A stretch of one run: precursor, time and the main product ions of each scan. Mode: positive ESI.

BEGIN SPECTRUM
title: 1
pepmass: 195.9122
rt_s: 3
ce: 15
mass/charge	Height
108.895	62
116.069	84
134.897	72
134.922	81
139.950	66
145.079	47
151.807	59
156.963	100
174.804	59
185.996	81
END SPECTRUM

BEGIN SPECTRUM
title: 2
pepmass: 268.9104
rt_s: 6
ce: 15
mass/charge	Height
100.930	21
132.902	49
133.101	27
151.923	21
167.877	67
181.919	30
192.912	100
192.920	21
198.127	26
206.822	59
207.080	51
210.842	40
212.868	47
212.879	72
230.880	31
262.107	39
END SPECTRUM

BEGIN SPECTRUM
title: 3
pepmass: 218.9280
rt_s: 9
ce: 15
mass/charge	Height
114.959	32
118.922	100
128.061	64
132.903	59
162.936	34
191.944	38
201.050	91
202.077	54
202.084	34
204.067	39
217.087	52
END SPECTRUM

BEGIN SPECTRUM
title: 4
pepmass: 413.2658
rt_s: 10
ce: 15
mass/charge	Height
131.888	82
147.884	31
165.005	41
189.014	37
199.808	57
202.840	29
204.058	60
241.955	40
245.854	31
250.772	29
262.928	31
267.212	29
274.822	38
284.732	100
286.795	47
310.684	41
311.838	34
326.111	43
349.429	37
349.895	41
364.119	63
370.092	29
375.782	29
383.364	65
387.066	37
397.419	38
403.290	32
413.272	78
END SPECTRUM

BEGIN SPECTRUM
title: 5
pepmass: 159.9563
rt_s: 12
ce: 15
mass/charge	Height
120.046	100
END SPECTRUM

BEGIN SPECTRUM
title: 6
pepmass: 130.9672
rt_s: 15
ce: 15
mass/charge	Height
109.886	73
113.987	88
115.040	70
116.950	100
126.961	88
END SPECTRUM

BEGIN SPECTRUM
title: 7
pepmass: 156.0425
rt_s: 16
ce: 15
mass/charge	Height
110.075	94
113.624	100
113.965	56
END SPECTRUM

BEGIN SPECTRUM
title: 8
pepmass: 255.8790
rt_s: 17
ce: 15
mass/charge	Height
114.950	28
118.921	27
125.905	60
132.902	55
132.908	90
148.921	31
149.908	68
149.922	30
149.928	20
150.906	100
150.941	42
157.877	32
158.924	74
163.886	52
166.931	26
169.924	54
170.040	40
185.231	32
190.870	39
191.926	39
192.912	67
192.928	47
212.930	44
END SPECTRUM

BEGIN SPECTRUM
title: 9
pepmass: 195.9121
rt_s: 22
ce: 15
mass/charge	Height
120.955	100
125.859	52
135.029	77
144.954	45
146.089	93
146.842	68
150.048	59
152.064	45
156.051	52
159.904	50
167.087	32
172.860	91
END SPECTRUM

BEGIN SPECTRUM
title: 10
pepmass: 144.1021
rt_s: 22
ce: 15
mass/charge	Height
122.257	56
144.103	100
END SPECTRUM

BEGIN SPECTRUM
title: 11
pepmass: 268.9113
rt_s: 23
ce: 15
mass/charge	Height
110.062	51
132.904	41
133.979	38
145.030	76
167.936	46
168.923	49
187.125	43
192.874	76
199.857	62
210.884	100
END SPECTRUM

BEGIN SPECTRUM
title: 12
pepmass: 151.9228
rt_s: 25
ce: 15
mass/charge	Height
105.292	40
113.343	100
117.809	74
121.388	43
125.064	48
129.889	60
131.006	66
137.343	60
139.584	86
143.340	49
END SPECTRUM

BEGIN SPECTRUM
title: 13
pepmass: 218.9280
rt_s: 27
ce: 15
mass/charge	Height
136.935	59
151.923	54
153.885	54
202.078	100
202.887	41
212.153	51
END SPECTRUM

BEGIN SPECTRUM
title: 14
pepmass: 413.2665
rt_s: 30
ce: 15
mass/charge	Height
180.992	53
233.056	32
249.832	27
265.850	40
267.845	62
275.790	28
294.809	60
300.886	32
304.804	27
307.780	38
314.850	27
327.807	40
339.834	100
356.763	48
358.370	72
END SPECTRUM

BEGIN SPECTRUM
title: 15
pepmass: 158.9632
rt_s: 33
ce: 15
mass/charge	Height
100.931	31
101.881	36
103.011	44
127.128	44
134.931	31
140.844	100
END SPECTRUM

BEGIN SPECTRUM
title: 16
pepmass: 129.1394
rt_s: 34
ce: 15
mass/charge	Height
126.107	100
END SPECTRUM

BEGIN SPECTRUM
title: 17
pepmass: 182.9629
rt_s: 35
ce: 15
mass/charge	Height
100.978	65
108.960	34
108.964	54
109.063	100
111.957	51
112.922	51
120.066	42
122.097	65
122.915	27
124.938	75
125.008	36
128.978	28
130.933	27
133.046	29
141.932	67
142.915	36
154.066	42
160.908	45
177.155	33
END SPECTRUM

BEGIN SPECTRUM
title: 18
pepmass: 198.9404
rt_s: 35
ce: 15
mass/charge	Height
108.070	24
108.964	100
109.963	11
110.074	9
110.978	18
112.926	25
114.937	17
114.960	11
124.941	22
125.943	8
126.970	10
128.966	30
138.924	22
138.975	7
140.913	14
140.918	37
141.981	9
142.949	14
142.954	10
143.971	22
144.986	13
154.939	45
157.965	8
158.926	46
158.929	21
166.960	11
176.987	11
182.966	47
END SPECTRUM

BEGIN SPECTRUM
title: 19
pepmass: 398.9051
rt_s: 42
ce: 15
mass/charge	Height
116.991	10
136.062	100
144.987	11
145.991	12
164.918	15
164.930	30
174.008	17
176.043	13
180.896	16
180.907	81
182.080	35
192.013	11
196.877	19
198.875	11
212.856	19
214.850	10
218.859	19
234.834	11
249.041	15
250.087	14
250.094	21
250.100	55
284.892	16
298.097	23
301.072	29
326.021	15
342.937	25
382.142	13
END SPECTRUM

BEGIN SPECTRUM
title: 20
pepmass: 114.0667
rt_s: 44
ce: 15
mass/charge	Height
100.873	3
101.007	3
101.071	3
101.877	2
102.062	3
102.069	4
102.870	7
103.879	2
103.959	3
104.125	3
105.085	3
105.119	2
105.875	4
105.890	3
105.946	3
107.904	3
108.866	5
109.031	2
109.050	5
109.126	2
110.976	6
111.072	3
111.109	6
114.067	100
END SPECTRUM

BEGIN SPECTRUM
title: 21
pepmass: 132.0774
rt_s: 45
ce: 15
mass/charge	Height
132.062	100
132.078	96
END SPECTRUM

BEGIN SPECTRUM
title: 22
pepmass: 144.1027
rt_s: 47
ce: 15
mass/charge	Height
102.056	2
144.102	100
END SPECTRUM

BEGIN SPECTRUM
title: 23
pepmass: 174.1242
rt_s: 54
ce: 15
mass/charge	Height
100.021	13
101.007	24
103.051	25
113.960	12
118.922	12
129.134	18
130.065	100
130.075	26
130.097	15
131.071	16
132.040	14
132.047	94
147.092	13
END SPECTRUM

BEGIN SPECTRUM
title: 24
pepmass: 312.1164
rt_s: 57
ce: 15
mass/charge	Height
106.997	25
111.055	63
120.015	30
136.023	39
136.075	61
138.017	33
160.110	45
161.069	29
161.987	30
166.998	26
168.989	25
169.037	30
169.046	26
172.041	42
193.002	37
197.090	100
206.823	28
206.990	58
213.048	100
222.989	33
224.076	33
239.105	33
267.088	64
268.097	45
283.922	36
290.209	30
296.080	45
312.117	97
END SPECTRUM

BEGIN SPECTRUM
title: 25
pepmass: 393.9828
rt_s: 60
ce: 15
mass/charge	Height
101.977	64
111.960	70
116.928	53
119.053	35
122.981	29
128.106	29
129.971	29
131.950	100
131.973	28
134.062	26
145.061	33
145.962	40
145.967	67
153.043	42
155.952	30
157.033	48
173.964	45
174.936	29
178.086	29
201.954	84
202.088	28
222.907	27
250.140	34
276.093	29
300.817	51
327.171	29
333.247	35
371.873	35
END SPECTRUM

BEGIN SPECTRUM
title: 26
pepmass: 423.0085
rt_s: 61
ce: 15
mass/charge	Height
106.981	19
109.015	15
122.975	11
124.992	100
125.994	20
126.969	13
127.042	11
136.042	8
136.931	9
139.990	9
140.035	8
142.986	9
143.002	10
151.895	8
168.981	79
171.971	21
176.059	10
186.980	9
186.996	16
212.868	9
215.017	8
231.083	14
233.038	13
235.033	11
243.045	8
307.102	13
311.051	8
330.153	11
END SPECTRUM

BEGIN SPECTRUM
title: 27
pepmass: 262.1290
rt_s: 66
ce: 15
mass/charge	Height
104.051	16
106.872	18
110.021	18
112.042	32
116.980	20
118.051	42
119.048	66
119.053	32
120.087	22
125.001	68
125.008	30
130.049	37
133.079	53
136.079	73
142.039	17
144.101	62
144.106	59
153.069	21
162.906	49
169.919	24
172.045	36
198.983	24
201.958	18
228.874	30
231.749	19
238.089	21
246.949	24
262.126	100
END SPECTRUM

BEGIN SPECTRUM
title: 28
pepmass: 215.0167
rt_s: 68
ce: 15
mass/charge	Height
107.051	29
109.065	21
119.049	22
124.989	19
130.088	35
135.067	23
139.005	100
144.101	24
147.027	31
151.898	25
155.087	18
157.098	22
169.136	30
170.060	27
171.033	19
171.087	28
173.083	18
182.989	34
END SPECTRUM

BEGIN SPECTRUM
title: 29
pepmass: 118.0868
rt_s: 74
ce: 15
mass/charge	Height
107.072	100
END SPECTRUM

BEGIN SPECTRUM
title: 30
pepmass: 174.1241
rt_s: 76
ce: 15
mass/charge	Height
103.054	71
113.005	50
118.923	74
124.052	60
129.893	62
130.065	62
130.947	100
136.933	57
158.100	52
165.039	36
END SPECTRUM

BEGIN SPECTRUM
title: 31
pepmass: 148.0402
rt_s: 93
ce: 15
mass/charge	Height
101.017	39
103.058	64
108.046	56
109.028	58
121.064	58
122.064	100
135.030	42
END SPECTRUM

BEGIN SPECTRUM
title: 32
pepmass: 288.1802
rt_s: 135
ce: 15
mass/charge	Height
103.054	55
114.091	38
115.056	100
123.118	51
128.061	37
131.992	38
132.094	32
143.995	33
144.102	35
145.066	38
145.102	49
146.065	33
147.046	42
163.126	36
172.062	41
174.102	37
180.008	51
183.049	33
198.063	73
200.966	40
202.088	40
213.093	73
215.073	32
227.148	38
245.064	33
257.023	32
267.066	33
275.083	46
END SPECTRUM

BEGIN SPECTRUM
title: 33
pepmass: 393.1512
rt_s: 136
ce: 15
mass/charge	Height
393.209	100
END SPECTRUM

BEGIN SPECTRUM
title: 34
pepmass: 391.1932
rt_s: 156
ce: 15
mass/charge	Height
110.072	4
116.048	5
117.036	4
117.055	6
144.042	5
149.026	8
149.062	5
158.031	4
161.073	7
177.051	5
177.055	7
178.060	6
188.082	25
207.828	4
211.122	5
214.059	19
214.065	4
217.087	5
219.066	5
259.082	100
260.084	7
260.090	4
283.049	5
317.105	4
350.382	4
373.092	4
375.127	12
391.192	9
END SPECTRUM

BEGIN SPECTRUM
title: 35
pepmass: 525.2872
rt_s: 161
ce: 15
mass/charge	Height
525.287	100
END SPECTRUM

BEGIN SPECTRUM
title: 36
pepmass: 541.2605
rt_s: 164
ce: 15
mass/charge	Height
144.011	7
150.920	5
168.031	9
170.008	5
199.062	7
201.077	6
210.097	6
220.059	6
220.133	5
231.077	5
237.075	6
253.061	8
254.070	11
254.950	7
255.083	12
282.970	6
288.085	9
317.002	7
347.043	6
365.120	7
367.134	15
385.112	7
403.165	6
463.820	9
482.264	100
483.265	31
484.271	13
541.264	36
END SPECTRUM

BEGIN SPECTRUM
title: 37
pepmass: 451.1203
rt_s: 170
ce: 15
mass/charge	Height
149.098	3
229.083	25
275.089	9
275.124	3
275.162	100
276.164	23
277.177	9
405.122	4
END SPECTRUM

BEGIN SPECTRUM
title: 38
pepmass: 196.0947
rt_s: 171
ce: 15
mass/charge	Height
102.049	34
103.127	33
105.073	21
107.086	33
111.044	71
119.049	37
120.079	100
121.030	34
123.081	30
124.114	29
125.063	21
128.049	28
133.105	21
135.045	77
135.083	23
139.038	28
142.079	34
149.062	31
153.065	29
154.058	37
165.072	40
167.864	24
169.067	57
169.086	27
169.101	33
169.106	37
180.035	26
181.927	23
END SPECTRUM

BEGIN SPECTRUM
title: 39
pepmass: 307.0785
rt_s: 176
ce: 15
mass/charge	Height
119.050	4
120.042	5
123.044	4
126.971	4
127.057	4
141.974	3
143.037	4
146.002	4
147.013	25
147.026	7
147.983	64
148.985	6
149.982	4
161.034	6
163.006	100
163.076	5
165.016	8
165.024	10
176.071	4
181.017	7
181.133	4
188.093	4
191.076	4
193.102	4
220.174	4
223.037	5
226.969	22
294.086	7
END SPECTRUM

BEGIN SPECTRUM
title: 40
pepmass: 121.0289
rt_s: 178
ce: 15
mass/charge	Height
105.904	100
107.049	95
111.051	89
121.030	83
END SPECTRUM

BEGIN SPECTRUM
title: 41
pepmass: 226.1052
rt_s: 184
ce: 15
mass/charge	Height
103.955	46
105.058	85
113.979	100
118.064	54
119.050	93
121.033	29
124.008	99
124.040	32
125.059	62
130.035	87
136.053	36
137.109	52
141.000	35
144.975	32
147.044	26
149.020	46
155.019	28
164.102	43
164.108	48
167.075	35
169.079	80
171.068	28
187.076	28
192.225	33
193.016	29
209.126	41
213.111	48
223.064	30
END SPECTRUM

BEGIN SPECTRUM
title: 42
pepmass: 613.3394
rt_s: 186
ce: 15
mass/charge	Height
613.339	100
END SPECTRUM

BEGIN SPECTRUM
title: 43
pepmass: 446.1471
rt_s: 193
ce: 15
mass/charge	Height
123.027	48
124.076	72
129.061	73
148.114	52
162.113	65
177.130	83
190.010	82
213.076	82
219.145	53
236.157	55
250.071	92
250.090	65
259.066	52
267.091	55
269.138	72
271.096	50
273.109	50
275.152	52
283.076	50
286.794	58
290.023	70
292.918	50
293.007	50
356.184	65
374.253	50
389.166	58
404.222	100
406.940	52
END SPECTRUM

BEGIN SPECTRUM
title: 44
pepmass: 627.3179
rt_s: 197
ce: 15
mass/charge	Height
123.045	4
147.044	8
152.106	6
161.060	5
171.045	8
189.054	49
190.059	4
274.143	100
275.146	40
283.093	5
450.174	26
450.182	6
451.180	15
627.311	5
END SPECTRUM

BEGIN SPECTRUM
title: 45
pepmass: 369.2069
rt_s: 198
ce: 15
mass/charge	Height
132.971	1
147.116	1
152.058	1
160.054	1
164.182	1
187.845	1
192.104	1
193.052	1
197.080	1
200.112	1
206.979	1
209.132	1
215.144	1
218.907	1
222.992	1
227.952	2
230.165	1
233.155	2
240.952	1
242.153	1
248.173	1
252.012	1
254.104	2
256.040	1
263.780	1
291.191	6
335.829	1
369.206	100
END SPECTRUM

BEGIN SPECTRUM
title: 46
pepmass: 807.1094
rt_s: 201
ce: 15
mass/charge	Height
121.030	37
126.022	21
139.991	24
169.066	26
228.988	24
229.081	29
247.066	29
279.133	31
294.184	28
309.078	32
309.111	30
319.164	29
327.107	30
327.320	28
334.128	33
435.075	39
487.068	71
522.496	36
548.106	21
577.071	25
648.186	24
727.037	39
727.365	49
740.396	21
743.176	27
760.364	100
760.373	42
794.939	26
END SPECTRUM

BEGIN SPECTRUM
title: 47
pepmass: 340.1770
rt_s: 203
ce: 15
mass/charge	Height
106.034	32
107.016	49
116.097	33
119.050	31
130.067	43
133.983	34
140.020	42
141.973	31
142.003	32
149.966	41
155.089	30
164.897	53
184.114	30
195.069	41
212.773	34
221.042	42
225.185	39
230.944	30
245.782	36
253.036	40
274.775	54
290.940	31
312.276	32
325.276	32
330.081	37
337.014	49
340.172	100
340.181	87
END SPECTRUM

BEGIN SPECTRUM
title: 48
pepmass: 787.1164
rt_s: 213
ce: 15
mass/charge	Height
127.992	70
172.942	60
179.036	72
232.085	82
240.107	44
267.088	100
295.085	90
299.145	48
318.110	74
349.094	64
391.135	46
397.838	66
401.127	56
403.134	56
408.170	46
414.325	58
427.199	46
438.292	94
541.189	68
596.179	54
612.123	52
613.188	46
620.321	56
635.323	48
708.864	76
733.384	60
755.695	60
771.432	86
END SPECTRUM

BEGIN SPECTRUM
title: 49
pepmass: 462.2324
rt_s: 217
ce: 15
mass/charge	Height
129.079	33
137.097	36
144.102	28
163.000	30
169.102	24
171.116	48
199.114	29
211.088	26
211.147	30
213.086	26
217.015	31
227.126	31
238.059	35
245.059	30
248.055	44
249.058	33
286.196	60
286.204	100
288.200	49
290.149	26
312.949	30
327.156	27
333.035	31
353.127	26
362.110	26
377.142	28
404.122	24
462.231	37
END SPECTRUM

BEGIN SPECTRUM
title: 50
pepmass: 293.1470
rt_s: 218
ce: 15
mass/charge	Height
107.051	44
119.088	46
121.029	36
133.911	29
134.106	37
135.090	32
135.994	29
143.076	48
152.032	45
157.068	28
157.104	38
161.976	44
162.014	27
165.055	32
166.931	49
166.936	32
178.077	36
185.135	28
189.111	32
190.959	32
193.059	31
194.073	36
197.009	29
215.812	28
244.030	36
251.989	47
253.129	30
293.147	100
END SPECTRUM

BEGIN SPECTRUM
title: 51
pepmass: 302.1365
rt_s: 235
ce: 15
mass/charge	Height
112.017	16
117.071	25
119.086	24
139.116	13
141.088	19
142.079	13
145.100	22
146.989	15
157.068	14
163.112	18
168.922	16
172.099	20
180.103	15
181.110	13
182.105	15
188.007	20
189.090	22
190.075	12
192.107	20
194.840	16
198.079	29
199.122	21
215.864	13
220.874	14
246.204	13
258.008	13
275.059	13
302.134	100
END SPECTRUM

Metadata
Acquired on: Waters SYNAPT G2-S
